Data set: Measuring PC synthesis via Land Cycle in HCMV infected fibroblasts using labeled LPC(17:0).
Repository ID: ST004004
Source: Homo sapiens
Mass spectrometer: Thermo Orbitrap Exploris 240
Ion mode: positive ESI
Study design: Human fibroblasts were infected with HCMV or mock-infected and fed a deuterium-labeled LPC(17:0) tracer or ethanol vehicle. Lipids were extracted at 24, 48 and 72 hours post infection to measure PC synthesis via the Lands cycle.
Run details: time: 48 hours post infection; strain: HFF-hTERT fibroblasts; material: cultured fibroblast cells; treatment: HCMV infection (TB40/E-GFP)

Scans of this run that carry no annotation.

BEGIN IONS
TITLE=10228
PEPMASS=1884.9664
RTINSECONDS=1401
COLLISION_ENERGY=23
228.9605 100
332.2061 89
649.7508 88
838.0613 93
1195.9263 88
1842.6956 90
END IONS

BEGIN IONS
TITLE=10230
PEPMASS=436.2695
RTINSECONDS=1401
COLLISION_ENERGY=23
51.9111 65
109.8489 54
116.1485 48
131.8244 61
143.9094 58
177.9661 65
228.9650 100
325.0574 56
401.1972 59
END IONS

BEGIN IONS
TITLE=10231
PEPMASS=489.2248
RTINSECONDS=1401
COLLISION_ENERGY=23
115.9897 6
176.1432 5
228.9675 8
306.3219 5
409.7611 6
489.2252 100
END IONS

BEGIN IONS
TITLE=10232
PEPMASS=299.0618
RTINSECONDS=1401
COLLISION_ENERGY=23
70.0351 52
136.0561 58
171.9620 54
222.8408 54
225.1270 100
228.9684 96
299.0619 67
END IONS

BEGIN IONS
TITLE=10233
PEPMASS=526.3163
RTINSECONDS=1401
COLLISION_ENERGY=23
83.8708 54
150.1476 61
152.8419 60
154.8154 54
228.9626 100
274.0390 65
295.9970 54
301.3620 57
302.3443 53
END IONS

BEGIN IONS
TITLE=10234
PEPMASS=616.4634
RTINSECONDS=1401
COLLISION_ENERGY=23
74.0592 91
79.0390 90
89.8965 97
108.9324 86
279.9208 88
325.6807 100
516.2839 88
END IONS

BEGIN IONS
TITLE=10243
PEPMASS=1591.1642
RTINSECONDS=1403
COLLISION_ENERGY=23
182.6624 51
202.0888 100
228.9699 68
500.4796 54
556.6598 58
696.8849 57
866.6519 57
END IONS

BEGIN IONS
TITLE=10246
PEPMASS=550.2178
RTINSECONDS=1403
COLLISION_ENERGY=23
159.1825 88
267.1418 91
290.1338 94
310.7261 85
313.7666 100
END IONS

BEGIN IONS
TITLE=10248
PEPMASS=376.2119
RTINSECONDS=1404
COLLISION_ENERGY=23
66.9383 29
73.9386 25
81.1066 24
81.1136 22
205.8474 24
228.9665 100
276.2594 27
315.7531 27
END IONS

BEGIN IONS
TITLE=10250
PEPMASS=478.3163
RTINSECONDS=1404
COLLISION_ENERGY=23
58.9781 51
92.0727 52
148.0407 58
154.8582 60
202.0658 100
228.9617 83
370.0851 51
385.8558 55
405.0412 58
413.6922 57
432.9386 58
END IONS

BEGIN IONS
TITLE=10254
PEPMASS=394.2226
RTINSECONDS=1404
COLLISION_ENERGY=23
57.9647 49
202.0890 100
228.9619 75
326.0822 55
334.2932 60
END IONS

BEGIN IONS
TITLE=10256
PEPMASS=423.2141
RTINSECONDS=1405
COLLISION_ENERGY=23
59.8915 6
65.9182 6
81.9050 6
222.8390 7
228.9662 12
345.8563 6
423.2137 100
END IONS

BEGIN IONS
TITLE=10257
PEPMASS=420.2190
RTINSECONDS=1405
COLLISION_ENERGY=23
78.8806 32
98.8985 30
102.9394 32
164.8898 37
186.7863 36
188.1708 32
203.0852 100
228.9655 34
258.1802 35
END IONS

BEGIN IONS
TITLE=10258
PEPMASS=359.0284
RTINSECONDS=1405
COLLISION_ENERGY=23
50.2506 49
57.6406 50
66.3228 59
82.7331 48
94.4980 49
106.3401 58
162.5931 59
172.5556 53
178.0206 45
179.4212 56
184.2935 49
202.0890 100
353.6225 59
END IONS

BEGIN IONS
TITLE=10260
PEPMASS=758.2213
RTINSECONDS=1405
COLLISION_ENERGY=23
91.0574 5
149.0451 11
167.0558 9
173.8319 5
202.0890 8
221.0846 13
225.0434 13
228.9674 8
239.0952 15
281.0505 35
299.0616 100
341.0180 11
355.0699 40
359.0282 38
415.0369 43
429.0882 59
476.1809 6
503.1062 45
508.2866 5
565.0646 4
674.9200 5
737.6199 5
END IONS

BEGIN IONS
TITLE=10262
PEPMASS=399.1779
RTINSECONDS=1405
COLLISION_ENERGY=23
60.6198 2
83.4276 2
87.4249 2
139.3884 2
145.1978 2
157.6501 2
214.4337 2
399.1775 100
END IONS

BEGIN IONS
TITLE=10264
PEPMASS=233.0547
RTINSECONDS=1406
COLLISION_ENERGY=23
87.0084 15
132.8667 17
161.0864 17
163.8590 17
214.9183 21
215.1595 19
233.0547 100
END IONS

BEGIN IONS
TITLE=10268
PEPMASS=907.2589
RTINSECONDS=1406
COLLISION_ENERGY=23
116.0644 26
145.0052 23
148.8422 27
162.2091 24
221.0839 23
228.9632 100
241.1520 26
259.1187 25
261.9719 24
366.7992 27
448.5373 28
470.0720 24
722.9899 28
760.1946 28
END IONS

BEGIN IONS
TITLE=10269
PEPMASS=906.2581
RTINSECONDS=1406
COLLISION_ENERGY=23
96.1098 41
107.9670 72
110.9653 44
180.2180 41
195.7948 39
246.2757 46
355.0699 94
429.0901 100
543.1656 51
END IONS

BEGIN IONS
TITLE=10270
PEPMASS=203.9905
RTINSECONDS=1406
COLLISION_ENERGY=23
51.0446 17
79.9544 17
180.9772 18
202.0659 32
202.0891 29
203.9903 100
END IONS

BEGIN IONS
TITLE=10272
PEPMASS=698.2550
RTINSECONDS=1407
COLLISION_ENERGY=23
193.1418 59
206.8440 57
228.9624 100
241.2700 68
265.2086 62
346.9393 66
386.7349 59
406.9447 78
415.7957 69
456.7173 70
577.1904 64
598.5276 60
END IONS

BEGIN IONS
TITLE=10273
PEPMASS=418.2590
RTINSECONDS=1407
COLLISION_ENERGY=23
55.0475 67
172.9171 82
205.1524 64
228.9651 100
242.9765 67
304.8311 74
408.3744 77
END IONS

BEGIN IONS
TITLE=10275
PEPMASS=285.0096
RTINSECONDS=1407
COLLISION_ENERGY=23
158.8293 51
166.0242 46
228.9646 100
END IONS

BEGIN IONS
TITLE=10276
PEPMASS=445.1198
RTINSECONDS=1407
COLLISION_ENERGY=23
62.0424 75
80.9048 67
181.0995 78
216.7743 100
228.9728 83
301.2959 76
END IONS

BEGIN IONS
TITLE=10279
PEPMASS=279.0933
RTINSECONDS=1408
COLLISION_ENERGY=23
74.9710 5
78.0257 5
201.8105 5
228.9664 7
279.0932 100
END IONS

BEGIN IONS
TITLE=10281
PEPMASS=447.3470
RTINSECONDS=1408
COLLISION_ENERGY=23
64.0053 35
89.0814 38
90.9988 41
101.1240 41
145.8917 37
178.0243 37
191.2089 41
195.9162 46
208.9262 37
228.9568 46
228.9693 100
267.2972 45
429.1461 54
END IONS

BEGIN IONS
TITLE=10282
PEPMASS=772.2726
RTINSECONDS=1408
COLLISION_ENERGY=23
135.0354 90
218.1012 85
228.9682 100
395.7070 86
438.0345 78
693.3204 86
END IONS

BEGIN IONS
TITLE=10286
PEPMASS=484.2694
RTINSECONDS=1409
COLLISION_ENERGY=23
135.9697 30
170.0253 32
310.3345 36
433.5121 32
438.3416 34
484.2760 100
END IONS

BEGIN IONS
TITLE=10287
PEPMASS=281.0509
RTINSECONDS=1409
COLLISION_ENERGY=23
52.5586 33
66.2688 32
67.3053 34
69.8130 30
76.8099 34
82.9229 31
101.8184 38
118.6926 33
147.4712 35
151.9251 35
158.2504 35
233.6882 33
281.0513 100
END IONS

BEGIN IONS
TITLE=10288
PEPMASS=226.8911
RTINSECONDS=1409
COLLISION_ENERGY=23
207.9721 87
216.0940 81
226.8912 100
END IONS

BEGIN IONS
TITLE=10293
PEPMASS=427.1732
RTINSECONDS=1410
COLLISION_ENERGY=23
103.8686 16
228.9691 27
283.9301 17
427.1718 100
END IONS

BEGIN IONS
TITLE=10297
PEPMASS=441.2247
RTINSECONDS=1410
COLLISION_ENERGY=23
53.0380 3
69.0478 3
144.8123 3
159.8539 3
202.0671 3
202.0774 18
207.1158 4
228.9640 9
294.1807 3
306.3661 3
441.2245 100
END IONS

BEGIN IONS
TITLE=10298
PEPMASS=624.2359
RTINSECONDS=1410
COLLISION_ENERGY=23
84.0312 14
119.1261 16
202.0776 100
448.8748 16
END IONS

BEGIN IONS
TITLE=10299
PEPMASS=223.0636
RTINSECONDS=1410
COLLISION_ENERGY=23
69.0526 22
74.9394 22
107.9003 20
202.0776 98
223.0636 100
END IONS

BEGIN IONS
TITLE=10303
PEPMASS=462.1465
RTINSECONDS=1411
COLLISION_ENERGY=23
83.9156 15
125.0217 15
131.1172 14
146.8286 13
196.9533 14
202.0777 73
213.0794 17
228.9628 100
228.9781 22
233.8425 15
END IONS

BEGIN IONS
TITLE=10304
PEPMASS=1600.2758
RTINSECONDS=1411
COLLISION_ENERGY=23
160.6247 19
202.0775 100
322.5736 19
412.1020 21
513.2299 19
526.4540 18
646.2385 19
680.5657 17
845.5801 21
END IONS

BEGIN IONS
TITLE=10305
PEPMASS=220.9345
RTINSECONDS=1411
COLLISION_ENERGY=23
90.9766 82
202.0779 100
210.1972 17
END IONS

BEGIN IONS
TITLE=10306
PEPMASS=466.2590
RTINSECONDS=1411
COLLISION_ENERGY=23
56.9428 20
58.9540 15
68.9983 16
96.9154 16
124.0435 21
162.8554 20
202.0783 100
END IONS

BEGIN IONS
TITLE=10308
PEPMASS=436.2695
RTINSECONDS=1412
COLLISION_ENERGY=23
187.1556 17
195.7850 16
202.0779 100
203.0841 18
228.9706 25
342.7530 17
END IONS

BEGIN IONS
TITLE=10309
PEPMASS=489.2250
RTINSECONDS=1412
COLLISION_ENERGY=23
76.8723 5
96.8832 5
228.9624 9
324.7932 6
428.2134 6
444.6965 6
489.2249 100
END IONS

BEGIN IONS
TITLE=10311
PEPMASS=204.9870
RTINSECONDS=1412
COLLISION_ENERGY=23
202.0776 62
204.9871 100
END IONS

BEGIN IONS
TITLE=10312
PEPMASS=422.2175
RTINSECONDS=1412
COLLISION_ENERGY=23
63.9196 97
78.9961 87
104.9525 89
228.9675 96
258.3125 93
309.7234 91
377.9498 100
END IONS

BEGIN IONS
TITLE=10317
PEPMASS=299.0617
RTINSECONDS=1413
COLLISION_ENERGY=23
225.1269 67
228.9647 100
290.9933 50
299.0619 73
END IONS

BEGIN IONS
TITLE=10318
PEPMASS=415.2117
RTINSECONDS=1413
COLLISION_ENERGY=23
121.9386 89
261.7657 87
269.8426 86
292.8038 79
303.2968 93
331.3949 100
END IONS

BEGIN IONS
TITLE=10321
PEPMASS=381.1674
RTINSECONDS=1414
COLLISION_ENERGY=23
51.0369 5
120.0947 5
141.1344 6
165.9574 5
187.9448 6
202.0656 11
228.9634 5
381.1670 100
END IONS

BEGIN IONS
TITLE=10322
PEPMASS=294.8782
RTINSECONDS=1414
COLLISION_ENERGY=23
51.2536 55
51.5569 67
54.5813 55
59.8571 54
73.8940 57
82.1252 55
94.5904 56
116.4304 62
147.3449 56
202.0657 100
205.6682 58
228.9671 85
END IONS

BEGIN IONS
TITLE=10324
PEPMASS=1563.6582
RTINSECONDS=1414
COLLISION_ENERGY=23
158.0443 91
170.5544 98
176.2214 86
191.1793 100
212.4938 88
214.8756 99
273.1602 92
278.7096 74
END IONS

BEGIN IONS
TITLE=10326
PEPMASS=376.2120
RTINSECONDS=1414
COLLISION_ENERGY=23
123.1076 49
218.1902 41
228.9596 96
228.9742 100
END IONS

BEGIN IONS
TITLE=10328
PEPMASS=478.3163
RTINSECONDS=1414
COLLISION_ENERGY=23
60.3025 93
77.5542 92
104.4359 85
114.5250 86
120.4365 96
126.2355 91
147.0496 83
151.6403 100
233.6676 92
270.7475 81
279.5544 88
283.6310 83
294.4665 94
324.5450 84
END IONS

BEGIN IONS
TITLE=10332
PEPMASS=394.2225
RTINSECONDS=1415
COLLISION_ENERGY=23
91.9227 96
104.0168 100
156.8701 92
345.4117 98
END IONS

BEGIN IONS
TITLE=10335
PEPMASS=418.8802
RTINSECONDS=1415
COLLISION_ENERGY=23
202.0891 83
228.9641 100
251.0777 60
268.1689 47
360.2954 48
END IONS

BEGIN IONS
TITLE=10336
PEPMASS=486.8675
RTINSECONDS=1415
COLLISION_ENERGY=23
60.6785 48
70.4445 45
78.3940 51
83.5595 51
92.5767 47
101.6894 50
102.4368 57
157.2327 49
202.0890 100
242.1214 55
339.4659 49
441.2114 54
END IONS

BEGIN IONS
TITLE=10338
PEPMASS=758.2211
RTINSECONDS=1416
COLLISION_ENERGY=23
80.9477 5
85.8829 4
149.0450 13
167.0557 8
202.0890 9
221.0849 17
225.0434 9
228.9695 6
239.0953 20
243.1706 5
261.1437 5
281.0508 42
295.1032 8
299.0618 100
341.0181 12
355.0703 34
359.0280 44
415.0371 40
429.0893 67
475.0020 5
503.1076 36
625.8130 5
END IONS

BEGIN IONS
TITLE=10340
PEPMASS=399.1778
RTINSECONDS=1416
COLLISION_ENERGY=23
174.8381 2
199.9357 2
228.9699 4
245.0826 2
399.1775 100
END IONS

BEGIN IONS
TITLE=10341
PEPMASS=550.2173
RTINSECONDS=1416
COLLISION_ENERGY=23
61.9174 60
128.8771 66
191.1772 68
200.8641 64
228.9641 100
312.3210 77
407.4200 63
END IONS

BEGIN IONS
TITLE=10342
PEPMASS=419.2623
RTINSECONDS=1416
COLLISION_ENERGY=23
64.0053 88
123.9149 81
163.0669 83
228.9682 100
254.2742 94
276.7583 86
327.0546 77
337.9315 85
352.9363 83
388.0166 84
END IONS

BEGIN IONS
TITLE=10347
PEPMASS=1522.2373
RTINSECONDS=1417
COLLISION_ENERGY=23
228.9654 100
266.3203 13
294.5078 12
376.0900 11
640.0098 11
729.1797 11
903.6855 13
1193.6012 11
END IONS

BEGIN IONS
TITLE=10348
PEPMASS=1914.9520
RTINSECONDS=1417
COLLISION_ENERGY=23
174.1007 65
202.0890 100
228.9691 65
445.1194 50
455.9417 56
610.2806 65
888.7852 77
1075.8950 65
1183.6898 79
1466.8895 64
END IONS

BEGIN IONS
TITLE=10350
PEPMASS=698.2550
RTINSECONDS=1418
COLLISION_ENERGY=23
88.9783 78
98.9508 86
131.8865 74
158.1473 75
182.9913 74
228.9694 100
295.1029 90
311.3132 70
363.4184 73
369.1219 97
616.9072 69
END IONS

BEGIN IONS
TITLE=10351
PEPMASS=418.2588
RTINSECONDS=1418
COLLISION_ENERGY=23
132.0992 68
154.0277 61
164.9001 67
228.9720 100
257.8189 72
END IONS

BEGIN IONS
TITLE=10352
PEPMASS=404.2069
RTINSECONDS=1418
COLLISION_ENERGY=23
168.0530 62
228.9597 100
228.9719 64
353.9479 74
390.4286 59
END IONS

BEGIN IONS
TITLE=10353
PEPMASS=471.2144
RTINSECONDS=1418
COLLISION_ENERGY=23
202.0657 42
202.0891 32
412.6880 24
471.2141 100
END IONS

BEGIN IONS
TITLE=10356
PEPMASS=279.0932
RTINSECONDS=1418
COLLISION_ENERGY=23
76.0754 5
190.8303 5
228.9700 12
254.1683 5
279.0934 100
END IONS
